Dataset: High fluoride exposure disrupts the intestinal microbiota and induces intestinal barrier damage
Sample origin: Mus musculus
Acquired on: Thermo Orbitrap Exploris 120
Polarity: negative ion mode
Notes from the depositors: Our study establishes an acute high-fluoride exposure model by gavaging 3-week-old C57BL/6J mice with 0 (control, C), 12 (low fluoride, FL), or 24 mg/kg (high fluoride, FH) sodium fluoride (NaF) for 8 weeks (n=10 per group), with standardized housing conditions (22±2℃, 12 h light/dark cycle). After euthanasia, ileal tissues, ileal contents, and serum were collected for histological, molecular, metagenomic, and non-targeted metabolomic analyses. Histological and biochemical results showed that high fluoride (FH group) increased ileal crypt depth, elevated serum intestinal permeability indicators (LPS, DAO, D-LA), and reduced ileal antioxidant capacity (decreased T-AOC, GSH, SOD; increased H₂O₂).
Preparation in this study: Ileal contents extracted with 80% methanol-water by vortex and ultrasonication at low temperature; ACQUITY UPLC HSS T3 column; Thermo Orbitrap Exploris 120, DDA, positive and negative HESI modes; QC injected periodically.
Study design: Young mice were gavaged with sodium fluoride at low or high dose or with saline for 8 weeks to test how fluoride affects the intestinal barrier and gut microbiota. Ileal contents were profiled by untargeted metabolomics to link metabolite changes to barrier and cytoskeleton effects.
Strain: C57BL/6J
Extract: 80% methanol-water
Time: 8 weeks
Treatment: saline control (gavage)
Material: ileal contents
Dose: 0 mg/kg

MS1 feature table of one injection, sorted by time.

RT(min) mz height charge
0.58 393.0396 1.4e6 -
0.58 664.9889 1.2e6 -
0.58 280.9078 1.1e6 -
0.58 597.0018 1.0e6 -
0.58 661.9211 1.0e6 -
0.58 196.9466 1.0e6 -
0.58 325.0526 9.5e5 -
0.58 840.7801 9.4e5 -
0.58 622.8440 8.7e5 -
0.58 432.8566 6.8e5 -
0.58 800.9628 5.6e5 -
0.58 680.9633 5.5e5 -
0.58 612.9761 4.8e5 -
0.59 173.1040 3.8e6 1
0.59 443.9713 2.7e6 -
0.59 527.9325 2.2e6 -
0.59 511.9586 1.9e6 -
0.59 595.9201 1.6e6 -
0.59 663.9075 1.4e6 -
0.59 579.9455 1.3e6 -
0.59 731.8959 8.5e5 -
0.59 611.8939 8.1e5 -
0.59 418.8805 8.1e5 -
0.59 238.0232 8.1e5 -
0.59 799.8866 7.0e5 -
0.59 257.0653 6.3e5 -
0.59 375.9840 4.5e6 -
0.59 391.9579 2.9e6 -
0.59 289.9865 2.5e6 -
0.59 459.9452 2.5e6 -
0.59 267.0205 2.4e6 -
0.59 335.0078 2.3e6 -
0.59 323.9709 2.1e6 -
0.59 402.9950 1.8e6 -
0.59 486.9569 9.7e5 -
0.59 503.0076 5.7e5 -
0.60 221.9992 4.4e6 -
0.60 281.0862 3.6e6 -
0.60 258.0703 3.3e6 -
0.60 200.0172 3.1e6 -
0.60 319.0188 2.6e6 -
0.60 349.0232 2.6e6 -
0.60 387.0056 2.5e6 -
0.60 237.9731 1.4e6 -
0.60 194.1030 1.2e6 -
0.60 207.9683 1.1e6 -
0.60 275.9556 1.0e6 -
0.60 187.9964 1.0e6 -
0.60 320.1005 9.6e5 -
0.60 340.0729 8.6e5 -
0.60 367.0337 8.0e5 -
0.60 394.0443 6.8e5 -
0.60 297.0101 6.5e5 -
0.60 300.1291 4.9e5 -
0.60 186.0380 4.6e6 -
0.60 338.9906 4.2e6 -
0.60 301.0081 3.7e6 -
0.60 259.0543 3.4e6 -
0.60 300.0806 2.6e6 -
0.60 273.0700 2.5e6 -
0.60 439.0541 2.2e6 -
0.60 267.0055 2.0e6 -
0.60 360.0449 1.8e6 -
0.60 346.0293 1.6e6 -
0.60 242.0754 1.4e6 -
0.60 236.0149 1.3e6 -
0.60 286.0659 1.2e6 -
0.60 316.9821 1.1e6 -
0.60 294.0163 7.5e5 -
0.61 564.9963 4.4e6 -
0.61 426.0226 4.0e6 -
0.61 284.0982 3.9e6 -
0.61 433.9736 3.2e6 -
0.61 287.0492 3.0e6 -
0.61 440.0381 2.7e6 -
0.61 321.0843 2.6e6 -
0.61 315.0238 2.4e6 -
0.61 580.9701 2.4e6 -
0.61 295.0002 2.3e6 -
0.61 279.0757 2.1e6 -
0.61 74.0246 2.1e6 -
0.61 214.0329 1.7e6 -
0.61 462.0192 1.2e6 -
0.61 441.9967 1.1e6 -
0.61 587.0341 1.1e6 -
0.61 711.9928 1.0e6 -
0.61 325.1247 9.8e5 -
0.61 448.0592 9.2e5 -
0.61 314.0963 8.4e5 -
0.61 354.1160 8.1e5 -
0.61 570.1291 7.2e5 -
0.61 566.9913 6.8e5 -
0.61 125.0046 6.2e5 -
0.61 330.9978 5.8e5 -
0.61 161.0564 5.4e5 -
0.61 484.0560 5.0e5 -
0.61 304.0701 3.0e6 1
0.61 668.0287 3.0e6 -
0.61 558.9882 2.6e6 -
0.61 301.0655 2.5e6 -
